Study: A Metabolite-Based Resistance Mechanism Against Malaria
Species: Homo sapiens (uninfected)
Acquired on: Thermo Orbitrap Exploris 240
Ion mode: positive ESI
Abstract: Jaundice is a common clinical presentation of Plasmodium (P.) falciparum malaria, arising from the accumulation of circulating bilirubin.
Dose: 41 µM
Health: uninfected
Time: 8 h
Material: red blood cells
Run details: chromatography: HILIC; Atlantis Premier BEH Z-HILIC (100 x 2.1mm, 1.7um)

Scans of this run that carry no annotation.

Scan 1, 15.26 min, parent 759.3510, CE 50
759.3492 97, 760.0023 100, 1054.0237 81, 2432.0469 70
2843.5283 71, 4167.9878 79

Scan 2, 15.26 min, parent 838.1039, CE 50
110.0712 100, 129.7404 41, 151.3613 43, 183.5176 44
310.8351 41

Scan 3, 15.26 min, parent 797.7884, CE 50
422.4810 61, 654.3658 100, 767.4509 92, 793.6955 83

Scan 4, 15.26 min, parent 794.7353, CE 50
86.0965 100, 246.5145 76, 346.4429 73, 501.0919 78

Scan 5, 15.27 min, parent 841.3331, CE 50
445.2050 25, 467.1887 38, 497.2141 25, 524.2462 27
553.3079 55, 654.3569 93, 655.3599 35, 749.4449 43
767.4409 100, 768.4447 39, 772.4270 36, 772.9257 29
813.4092 26, 820.4810 38

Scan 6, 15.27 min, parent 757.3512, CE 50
553.3099 51, 654.3604 100

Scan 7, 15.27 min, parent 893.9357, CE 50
400.1718 74, 767.4506 100, 845.4118 91, 891.1010 78

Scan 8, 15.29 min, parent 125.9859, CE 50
47.1042 41, 63.3136 38, 84.9597 69, 90.8205 41
108.0448 100

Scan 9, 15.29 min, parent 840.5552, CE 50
466.2768 56, 553.3138 51, 654.3629 100, 767.4460 81
837.8646 81

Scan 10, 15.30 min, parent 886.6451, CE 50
110.0712 100, 120.0809 35, 129.1031 38, 351.9703 16

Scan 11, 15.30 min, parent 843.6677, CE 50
410.2125 75, 412.2198 68, 497.2148 76, 524.4917 75
654.3640 73, 655.3590 100, 798.1044 90

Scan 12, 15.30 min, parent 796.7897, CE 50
467.1850 28, 538.2244 28, 553.3109 57, 554.2926 26
637.3361 32, 654.3657 100, 655.3627 26, 656.3752 42
693.3876 37, 749.4376 35, 767.4461 82, 768.4501 31
772.4196 24, 772.9263 25

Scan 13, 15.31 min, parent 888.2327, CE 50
110.0711 100, 120.0807 35, 129.1029 35, 827.2851 23

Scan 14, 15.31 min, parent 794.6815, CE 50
84.0807 52, 86.0963 80, 110.0715 100, 153.1741 45

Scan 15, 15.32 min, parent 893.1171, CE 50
431.6301 67, 546.0215 55, 553.3035 100, 654.3639 95
767.4426 100

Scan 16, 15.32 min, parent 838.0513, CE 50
110.0712 100, 120.0805 39, 318.7380 34, 549.8605 40
694.9086 40, 715.4349 32

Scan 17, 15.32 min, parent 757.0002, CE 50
425.2192 30, 488.4644 30, 654.3574 100

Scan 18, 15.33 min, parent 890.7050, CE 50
467.1893 35, 524.2457 26, 538.2283 26, 546.2596 26
553.3085 52, 637.3329 31, 654.3560 100, 655.3602 34
749.4446 35, 767.4387 99, 768.4454 37, 772.4240 38
820.4879 34, 866.5134 38

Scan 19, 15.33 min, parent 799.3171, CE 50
467.1873 53, 471.2567 43, 593.3132 40, 637.3249 55
654.3610 60, 662.3679 48, 762.4207 48, 767.4437 100

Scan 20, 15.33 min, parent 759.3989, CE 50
767.4462 100, 780.8112 70, 824.1771 81, 884.4930 73
916.1249 73

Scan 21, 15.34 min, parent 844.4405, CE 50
675.2678 84, 750.2120 88, 772.4158 86, 772.9075 100

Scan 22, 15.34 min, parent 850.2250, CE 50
406.0431 88, 767.4514 100

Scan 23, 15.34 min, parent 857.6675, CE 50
425.3127 100

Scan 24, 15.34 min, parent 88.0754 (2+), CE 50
43.0179 21, 44.7261 8, 48.7660 9, 52.9195 10
56.2093 8, 68.8164 10, 70.0651 54, 76.1843 9
80.2735 10, 82.7951 10, 88.0756 100

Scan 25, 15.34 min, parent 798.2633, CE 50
980.7873 89, 1031.1973 100, 1293.6775 84, 1419.1019 98

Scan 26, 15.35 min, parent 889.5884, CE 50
414.9336 100, 462.8279 79, 616.3039 77, 749.4212 90
789.4116 97

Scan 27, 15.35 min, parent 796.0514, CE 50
797.2269 100, 1649.4354 88, 1664.3312 86

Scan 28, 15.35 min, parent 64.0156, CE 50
40.4071 90, 42.3674 90, 42.4079 86, 43.0714 100
44.1492 92, 45.3941 81, 47.6413 79, 48.9742 80
51.7830 86, 53.6455 77, 55.6494 91, 61.6028 81
62.1035 84, 62.1692 87

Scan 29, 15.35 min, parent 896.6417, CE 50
440.8847 100

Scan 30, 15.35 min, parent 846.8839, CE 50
406.5517 71, 507.2766 73, 845.3822 100

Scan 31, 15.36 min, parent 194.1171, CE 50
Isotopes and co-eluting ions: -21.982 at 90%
81.8913 17, 98.9676 16, 135.0444 100, 194.1171 53

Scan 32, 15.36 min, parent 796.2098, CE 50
1286.8414 100, 1943.5864 95

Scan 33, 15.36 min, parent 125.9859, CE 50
58.0217 44, 84.9596 83, 93.8720 48, 108.0446 100

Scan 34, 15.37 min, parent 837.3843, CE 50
98.0347 26, 110.0716 100, 120.0803 31, 129.1021 43

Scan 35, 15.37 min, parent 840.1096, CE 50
817.4630 100

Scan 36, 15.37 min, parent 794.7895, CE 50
86.0964 88, 323.0179 84, 329.7659 71, 538.4490 100
602.2052 92

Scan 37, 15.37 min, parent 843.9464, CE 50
524.2465 45, 692.3687 46, 751.9112 46, 767.4458 100
820.4859 64, 843.9428 73

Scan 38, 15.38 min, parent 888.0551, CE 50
110.0712 100, 120.0812 40, 129.1021 48, 293.6996 28

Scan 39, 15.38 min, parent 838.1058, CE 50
95.0861 54, 110.0714 100, 124.0930 42, 205.9954 55
290.6957 45, 292.2288 43, 412.9902 47, 445.4557 41

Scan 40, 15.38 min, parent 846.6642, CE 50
531.5695 100

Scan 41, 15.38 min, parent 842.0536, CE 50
467.1872 28, 471.2627 26, 546.2526 28, 553.3170 39
558.3023 30, 583.2841 29, 636.8420 35, 654.3589 77
655.3630 61, 767.4457 100, 768.4461 46, 772.4161 43
772.9320 40, 773.9347 32

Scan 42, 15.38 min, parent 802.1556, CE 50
503.4180 100

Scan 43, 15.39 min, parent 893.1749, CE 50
400.5473 42, 537.4722 41, 654.3618 100, 655.3563 57
767.4411 86

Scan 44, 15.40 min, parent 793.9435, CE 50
84.0446 100, 84.0815 97, 111.9403 82, 245.1814 79
528.9174 89

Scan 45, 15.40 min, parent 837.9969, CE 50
110.0713 100, 129.1030 55, 235.7959 53, 429.0521 53
526.0910 63, 761.4373 57

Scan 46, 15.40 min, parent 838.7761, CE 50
91.0346 29, 110.0716 100, 114.0662 29, 120.0808 53
129.1024 38, 136.0752 34

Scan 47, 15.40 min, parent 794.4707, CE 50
86.0965 55, 110.0711 100, 120.0809 53, 128.0231 50
215.9248 45

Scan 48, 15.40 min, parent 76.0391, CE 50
45.5086 73, 66.7503 72, 68.5695 79, 76.0395 100

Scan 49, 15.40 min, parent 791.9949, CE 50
92.0209 85, 146.9005 75, 650.9449 81, 692.7215 100

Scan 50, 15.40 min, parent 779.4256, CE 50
496.6135 81, 539.0317 71, 777.4039 100

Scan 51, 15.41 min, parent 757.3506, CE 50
524.2419 36, 538.2248 46, 553.3180 35, 607.3235 40
654.3580 100, 655.3716 31

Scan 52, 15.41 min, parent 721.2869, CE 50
404.7235 98, 559.3415 92, 648.9894 100, 719.1417 97

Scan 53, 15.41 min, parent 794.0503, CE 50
400.0945 97, 583.8349 100

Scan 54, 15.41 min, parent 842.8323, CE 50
638.3278 59, 654.3611 100

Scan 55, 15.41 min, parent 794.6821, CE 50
104.3259 86, 145.5578 91, 374.5455 100, 393.6269 98
420.9209 96

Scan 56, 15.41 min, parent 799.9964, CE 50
413.2609 84, 654.3592 81, 767.4543 100

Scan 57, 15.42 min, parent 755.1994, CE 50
214.7786 89, 279.7915 73, 568.2886 85, 639.4863 100
696.3874 81

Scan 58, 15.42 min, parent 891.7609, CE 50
423.1802 61, 467.1963 56, 654.3559 89, 767.4470 80
772.4152 100, 802.2199 60, 848.6097 65, 866.4865 74

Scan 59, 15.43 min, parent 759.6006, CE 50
493.5717 68, 546.5250 64, 553.3127 73, 654.3647 67
656.8552 78, 706.4966 100

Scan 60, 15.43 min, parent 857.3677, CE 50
790.4800 100
